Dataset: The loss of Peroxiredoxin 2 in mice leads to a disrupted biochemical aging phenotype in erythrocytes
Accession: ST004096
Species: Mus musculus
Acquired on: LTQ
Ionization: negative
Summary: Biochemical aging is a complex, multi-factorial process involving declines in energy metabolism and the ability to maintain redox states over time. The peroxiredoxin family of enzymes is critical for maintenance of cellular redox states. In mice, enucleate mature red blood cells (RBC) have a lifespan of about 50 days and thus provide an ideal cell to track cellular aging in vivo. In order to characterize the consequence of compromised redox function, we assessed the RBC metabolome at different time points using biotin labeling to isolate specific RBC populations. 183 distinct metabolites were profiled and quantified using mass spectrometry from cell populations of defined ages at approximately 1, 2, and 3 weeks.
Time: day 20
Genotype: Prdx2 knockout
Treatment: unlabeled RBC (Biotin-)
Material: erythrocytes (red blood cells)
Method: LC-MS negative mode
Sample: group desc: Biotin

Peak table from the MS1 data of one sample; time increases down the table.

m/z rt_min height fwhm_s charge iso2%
156.4 0.26 2.1e3 8 - -
295.0 0.36 1.8e3 5 - -
372.3 0.36 1.6e3 4 - -
222.2 0.36 1.4e3 8 - -
300.5 0.44 1.4e3 6 - -
218.1 0.45 1.6e3 6 - -
316.5 0.46 1.5e3 5 - -
156.3 0.48 2.1e3 11 - -
194.2 0.50 1.6e3 10 - -
195.0 0.50 5.3e3 11 - -
287.0 0.53 2.4e3 4 - -
342.8 0.53 4.2e3 2 - -
552.9 0.53 2.4e3 2 - -
820.6 0.53 1.5e3 2 - -
302.8 0.53 1.4e3 5 - -
796.5 0.54 2.8e3 3 - -
572.8 0.54 1.8e3 2 - -
604.7 0.55 3.5e3 3 1 9
805.2 0.55 2.8e3 2 1 13
173.1 0.56 1.6e4 3 - -
352.9 0.56 8.8e3 2 - -
432.8 0.56 4.9e3 2 - -
284.9 0.56 4.0e3 4 - -
716.4 0.56 2.4e3 2 - -
167.0 0.57 1.6e4 3 - -
275.1 0.57 1.4e4 3 1 -
371.0 0.57 1.0e4 2 1 -
376.8 0.57 6.3e3 2 1 -
522.1 0.57 4.2e3 3 - -
422.2 0.57 3.7e3 2 - -
636.6 0.57 2.6e3 3 - -
442.8 0.57 1.5e3 4 - -
286.0 0.57 1.4e3 3 - -
483.0 0.57 1.4e3 4 - -
579.0 0.58 2.2e3 3 1 -
308.9 0.58 1.9e3 4 - -
338.1 0.59 1.2e4 2 - -
524.9 0.59 3.9e3 2 - -
445.1 0.59 3.7e3 2 - -
403.1 0.59 2.2e3 6 - -
446.9 0.59 2.1e3 3 - -
435.0 0.59 1.4e3 1 - -
380.6 0.59 1.6e4 3 - -
169.0 0.59 1.0e4 8 - -
519.0 0.59 7.8e3 2 - -
478.6 0.59 4.6e3 2 - -
431.1 0.59 3.4e3 3 - -
524.5 0.59 3.2e3 2 - -
257.1 0.59 2.8e3 4 - -
544.5 0.59 2.5e3 3 - -
656.1 0.59 1.8e3 2 - -
301.8 0.59 1.5e3 3 - -
695.8 0.59 1.3e3 2 - -
269.0 0.60 1.6e4 3 - -
130.1 0.60 1.5e4 3 - -
451.7 0.60 1.2e4 3 1 -
176.7 0.60 9.0e3 3 - -
616.8 0.60 8.7e3 3 - -
390.1 0.60 8.0e3 3 - -
549.6 0.60 5.9e3 3 1 -
558.6 0.60 5.1e3 2 - -
402.5 0.60 4.4e3 3 - -
647.6 0.60 4.4e3 3 - -
349.0 0.60 4.3e3 2 - -
714.1 0.60 4.2e3 3 - -
542.8 0.60 4.2e3 2 - -
626.5 0.60 3.4e3 1 - -
631.7 0.60 3.4e3 3 1 -
533.9 0.60 3.3e3 3 - -
812.4 0.60 2.9e3 2 - -
744.8 0.60 2.8e3 3 1 -
284.3 0.60 2.8e3 7 - -
373.0 0.60 2.8e3 3 - -
210.2 0.60 2.2e3 5 - -
502.3 0.60 1.7e3 3 - -
814.5 0.60 1.5e3 2 - -
500.0 0.60 1.4e3 3 - -
603.7 0.61 1.6e4 2 - -
586.6 0.61 1.5e4 2 - -
366.8 0.61 1.3e4 3 - -
103.2 0.61 1.2e4 3 - -
582.7 0.61 1.0e4 3 - -
616.5 0.61 9.7e3 3 - -
701.6 0.61 9.3e3 2 1 -
134.1 0.61 9.1e3 4 - -
748.4 0.61 5.9e3 2 - -
442.1 0.61 5.2e3 4 - -
333.9 0.61 5.2e3 2 - -
288.4 0.61 4.7e3 3 - -
649.9 0.61 4.0e3 2 - -
528.7 0.61 3.8e3 2 1 -
724.6 0.61 3.1e3 2 - -
490.6 0.61 2.7e3 2 - -
548.6 0.61 2.6e3 4 - -
500.7 0.61 2.2e3 2 - -
910.5 0.61 1.7e3 3 - -
314.9 0.61 1.6e3 3 - -
683.5 0.61 1.4e3 3 - -
246.0 0.61 1.3e3 3 - -
544.9 0.61 1.3e3 4 - -
252.6 0.62 1.1e4 2 - -
454.1 0.62 9.9e3 3 - -
646.8 0.62 5.3e3 4 - -
392.8 0.62 4.9e3 4 - -
799.5 0.62 3.4e3 2 - -
760.9 0.62 3.3e3 2 - -
438.7 0.62 2.4e3 3 - -
432.0 0.62 2.3e3 4 - -
773.3 0.62 2.2e3 3 1 -
512.7 0.62 1.8e3 2 - -
243.2 0.62 6.4e3 5 - -
175.1 0.62 5.8e3 6 - -
228.1 0.62 3.9e3 4 - -
742.0 0.62 2.9e3 3 - -
799.2 0.62 1.9e3 3 - -
937.5 0.62 1.7e3 3 - -
671.9 0.62 1.5e3 3 - -
969.8 0.62 1.4e3 3 - -
760.0 0.62 1.3e3 2 - -
231.0 0.63 1.5e4 4 1 -
870.8 0.63 8.6e3 1 - -
306.9 0.63 8.2e3 2 - -
444.9 0.63 6.2e3 2 - -
238.3 0.63 4.9e3 3 - -
176.2 0.63 3.9e3 3 - -
808.8 0.63 3.2e3 3 - -
640.4 0.63 2.2e3 2 - -
242.5 0.63 2.1e3 3 - -
404.1 0.63 2.0e3 3 - -
823.4 0.63 2.0e3 3 - -
758.0 0.63 1.8e3 2 - -
905.8 0.63 1.6e3 1 - -
420.9 0.63 1.6e3 4 - -
416.9 0.63 1.6e3 5 - -
267.1 0.64 1.3e4 3 - -
296.9 0.64 1.2e4 2 1 -
405.7 0.64 6.0e3 2 - -
323.0 0.64 5.4e3 3 - -
324.9 0.64 5.3e3 3 - -
174.1 0.64 4.9e3 2 - -
343.0 0.64 3.9e3 3 - -
258.1 0.64 3.5e3 2 - -
421.9 0.64 2.4e3 3 - -
312.7 0.64 1.5e3 1 - -
341.8 0.64 8.7e3 3 - -
100.1 0.64 8.1e3 3 - -
340.2 0.64 5.6e3 3 - -
606.1 0.64 4.8e3 3 - -
598.9 0.64 3.7e3 3 1 -
114.1 0.64 3.0e3 2 - -
360.9 0.64 2.9e3 2 - -
271.0 0.64 2.2e3 4 - -
351.0 0.64 2.0e3 2 - -
400.0 0.64 1.9e3 3 - -
493.0 0.64 1.9e3 1 - -
853.2 0.64 1.6e3 3 - -
379.0 0.64 1.5e3 3 - -
519.4 0.65 1.4e4 5 - -
170.0 0.65 1.1e4 2 - -
330.9 0.65 9.3e3 1 - -
327.0 0.65 8.9e3 2 - -
181.2 0.65 8.5e3 3 - -
299.3 0.65 6.3e3 3 - -
128.2 0.65 3.1e3 3 - -
246.3 0.65 2.7e3 2 - -
401.2 0.65 2.0e3 5 - -
274.1 0.65 1.9e3 4 - -
197.2 0.66 1.6e4 3 - -
148.1 0.66 1.1e4 3 - -
291.1 0.66 9.8e3 2 - -
487.9 0.66 5.7e3 4 - -
345.2 0.66 4.1e3 3 - -
375.1 0.66 1.6e3 6 - -
217.0 0.67 1.3e4 4 - -
159.1 0.67 1.0e4 6 - -
177.0 0.67 8.8e3 2 - -
220.9 0.68 1.6e4 3 - -
340.7 0.68 1.6e4 2 - -
691.0 0.68 1.6e4 2 - -
534.8 0.68 1.6e4 4 - -
457.9 0.68 1.6e4 3 - -
814.8 0.68 1.5e4 3 - -
776.6 0.68 1.5e4 2 - -
424.5 0.68 1.5e4 2 - -
486.6 0.68 1.5e4 4 - -
218.2 0.68 1.5e4 4 - -
764.2 0.68 1.4e4 3 - -
729.0 0.68 1.4e4 6 - -
617.7 0.68 1.4e4 3 - -
403.9 0.68 1.2e4 2 - -
236.8 0.68 1.2e4 1 - -
240.8 0.68 1.2e4 1 - -
205.0 0.68 1.0e4 1 - -
131.1 0.68 9.6e3 6 - -
211.0 0.68 8.5e3 2 - -
715.8 0.69 1.6e4 5 - -
422.6 0.69 1.6e4 3 - -
330.6 0.69 1.6e4 4 - -
418.3 0.69 1.6e4 3 - -
679.4 0.69 1.6e4 4 - -
365.8 0.69 1.6e4 3 - -
868.3 0.69 1.6e4 2 - -
880.6 0.69 1.5e4 3 - -
564.6 0.69 1.5e4 3 - -
534.3 0.69 1.5e4 2 - -
661.7 0.69 1.4e4 4 - -
925.6 0.69 1.4e4 4 - -
822.0 0.69 1.4e4 3 - -
478.7 0.69 1.4e4 2 - -
529.5 0.69 1.4e4 5 - -
778.4 0.69 1.4e4 2 - -
877.7 0.69 1.3e4 2 - -
580.7 0.69 1.3e4 4 - -
837.1 0.69 1.3e4 5 - -
104.2 0.69 1.3e4 5 - -
885.0 0.69 1.2e4 2 - -
108.1 0.69 1.2e4 9 - -
531.5 0.69 1.2e4 5 - -
756.1 0.69 1.2e4 2 - -
477.6 0.69 1.2e4 2 - -
801.7 0.69 1.1e4 2 - -
891.7 0.69 1.1e4 2 - -
744.3 0.69 1.6e4 4 - -
733.9 0.69 1.6e4 2 - -
577.6 0.69 1.6e4 5 - -
540.7 0.69 1.6e4 5 - -
871.7 0.69 1.6e4 5 - -
740.7 0.69 1.6e4 2 - -
456.1 0.69 1.6e4 3 - -
800.2 0.69 1.5e4 4 - -
480.7 0.69 1.4e4 3 - -
518.5 0.69 1.4e4 3 - -
497.7 0.69 1.4e4 3 - -
907.1 0.69 1.4e4 3 - -
481.8 0.69 1.3e4 5 - -
840.2 0.69 1.3e4 2 - -
454.7 0.69 1.3e4 3 - -
118.2 0.69 1.2e4 2 - -
720.7 0.69 1.2e4 4 - -
542.6 0.69 1.2e4 4 - -
846.4 0.69 1.2e4 3 - -
298.8 0.69 1.1e4 4 - -
329.8 0.69 1.1e4 6 - -
781.7 0.70 1.6e4 3 - -
807.3 0.70 1.6e4 3 - -
571.6 0.70 1.6e4 5 - -
718.6 0.70 1.6e4 3 - -
578.4 0.70 1.6e4 4 - -
579.9 0.70 1.5e4 4 - -
732.8 0.70 1.5e4 3 - -
731.1 0.70 1.5e4 4 - -
832.0 0.70 1.5e4 4 - -
839.4 0.70 1.5e4 4 - -
713.4 0.70 1.3e4 3 - -
919.7 0.70 1.3e4 4 - -
643.4 0.70 1.3e4 5 - -
409.2 0.70 1.3e4 5 - -
423.5 0.70 1.3e4 3 - -
799.0 0.70 1.3e4 3 - -
844.9 0.70 1.2e4 4 - -
816.1 0.70 1.2e4 3 - -
314.9 0.70 1.1e4 5 - -
916.4 0.70 1.1e4 4 - -
890.2 0.70 1.1e4 4 - -
991.9 0.70 1.1e4 4 - -
352.8 0.70 1.0e4 5 - -
364.6 0.70 8.9e3 5 - -
942.2 0.70 8.6e3 4 1 -
774.6 0.71 1.6e4 2 - -
755.5 0.71 1.6e4 4 - -
639.6 0.71 1.6e4 5 - -
491.3 0.71 1.6e4 5 - -
739.7 0.71 1.6e4 3 - -
551.7 0.71 1.6e4 3 - -
808.1 0.71 1.5e4 2 - -
660.7 0.71 1.4e4 5 - -
571.3 0.71 1.4e4 3 - -
793.6 0.71 1.3e4 4 - -
847.2 0.71 1.3e4 3 - -
734.7 0.71 1.3e4 5 - -
892.3 0.71 1.3e4 3 1 -
881.6 0.71 1.3e4 5 - -
547.6 0.71 1.2e4 4 - -
630.8 0.71 1.2e4 4 - -
773.7 0.71 1.2e4 3 - -
730.5 0.71 1.1e4 3 - -
968.3 0.71 8.5e3 3 - -
803.8 0.71 1.6e4 3 1 -
732.1 0.71 1.6e4 2 - -
512.9 0.71 1.6e4 4 - -
896.4 0.71 1.5e4 4 1 -
631.4 0.71 1.5e4 5 - -
882.8 0.71 1.5e4 3 - -
599.2 0.71 1.5e4 5 - -
771.5 0.71 1.5e4 2 - -
596.7 0.71 1.4e4 5 - -
701.2 0.71 1.4e4 4 - -
872.7 0.71 1.4e4 4 - -
849.3 0.71 1.4e4 5 - -
784.4 0.71 1.4e4 4 - -
860.6 0.71 1.3e4 4 - -
613.8 0.71 1.3e4 3 - -
620.9 0.71 1.2e4 3 - -
770.7 0.71 1.2e4 5 - -
861.8 0.71 1.2e4 5 - -
854.9 0.71 1.1e4 3 - -
940.4 0.71 1.1e4 3 - -
902.3 0.71 1.1e4 2 - -
845.5 0.71 8.4e3 3 - -
975.2 0.71 7.8e3 4 - -
225.9 0.71 7.6e3 3 - -
436.8 0.71 7.6e3 7 - -
167.1 0.72 1.6e4 4 - -
616.7 0.72 1.6e4 4 - -
757.4 0.72 1.6e4 4 - -
434.2 0.72 1.5e4 3 - -
780.6 0.72 1.5e4 4 - -
585.6 0.72 1.5e4 2 - -
848.1 0.72 1.5e4 5 - -
225.1 0.72 1.4e4 4 - -
687.2 0.72 1.4e4 2 - -
876.1 0.72 1.3e4 3 - -
750.4 0.72 1.3e4 2 - -
578.9 0.72 1.3e4 3 - -
461.8 0.72 1.2e4 4 - -
261.9 0.72 1.2e4 5 - -
446.7 0.72 1.2e4 4 - -
637.8 0.72 1.1e4 2 - -
930.9 0.72 9.9e3 3 - -
478.2 0.72 9.2e3 3 - -
537.6 0.72 8.9e3 5 - -
726.6 0.73 1.6e4 6 - -
390.8 0.73 1.5e4 4 - -
843.9 0.73 1.5e4 3 - -
386.8 0.73 1.4e4 4 - -
791.5 0.73 1.4e4 4 - -
174.2 0.73 1.1e4 4 - -
841.5 0.73 1.1e4 1 - -
690.5 0.73 1.1e4 3 - -
447.8 0.73 9.7e3 2 - -
683.8 0.73 8.0e3 2 - -
166.2 0.73 7.4e3 3 - -
619.4 0.73 7.4e3 3 - -
329.4 0.73 7.3e3 5 - -
553.1 0.74 1.6e4 2 - -
162.1 0.74 1.5e4 6 - -
678.1 0.74 1.3e4 2 - -
366.1 0.74 1.1e4 3 - -
557.7 0.74 8.2e3 2 - -
450.9 0.74 7.5e3 2 - -
662.2 0.74 6.8e3 3 - -
155.1 0.74 9.0e3 3 - -
103.2 0.75 1.2e4 13 - -
527.8 0.75 8.2e3 2 - -
439.0 0.75 5.1e3 2 - -
465.3 0.75 4.3e3 2 - -
364.1 0.76 6.3e3 3 - -
341.2 0.76 5.3e3 3 - -
521.0 0.76 2.0e3 3 - -
239.1 0.76 1.9e3 4 - -
297.3 0.76 1.9e3 4 - -
153.0 0.76 1.6e4 6 - -
401.1 0.76 1.0e4 3 - -
479.8 0.76 8.5e3 3 - -
249.2 0.76 8.2e3 4 - -
317.5 0.76 6.5e3 10 - -
392.9 0.76 6.1e3 3 - -
309.1 0.76 5.6e3 3 - -
220.1 0.76 5.5e3 3 - -
290.1 0.76 5.0e3 3 - -
651.0 0.76 4.8e3 2 - -
377.1 0.76 4.1e3 2 - -
400.1 0.76 2.4e3 4 - -
476.8 0.76 2.2e3 2 - -
242.4 0.76 2.1e3 4 - -
336.8 0.76 1.4e3 2 - -
384.0 0.77 7.0e3 2 - -
416.8 0.77 5.4e3 3 - -
192.0 0.77 4.6e3 5 - -
417.9 0.77 4.0e3 3 - -
176.1 0.77 3.5e3 5 - -
114.2 0.78 1.4e4 3 - -
368.3 0.78 5.4e3 3 - -
519.9 0.78 5.2e3 3 - -
415.6 0.78 3.0e3 2 - -
142.2 0.78 2.6e3 4 - -
499.0 0.78 1.6e3 2 - -
237.1 0.78 1.5e3 2 - -
141.1 0.79 4.1e3 37 - -
295.2 0.79 1.6e3 2 - -
473.1 0.79 1.5e3 4 - -
193.0 0.79 1.8e3 9 - -
288.0 0.79 1.7e3 3 - -
374.5 0.79 1.5e3 3 - -
253.2 0.80 8.8e3 3 - -
501.4 0.80 5.0e3 3 - -
206.9 0.80 4.6e3 6 - -
194.2 0.80 2.3e3 4 - -
100.2 0.81 3.0e3 20 - -
244.3 0.82 6.6e3 3 - -
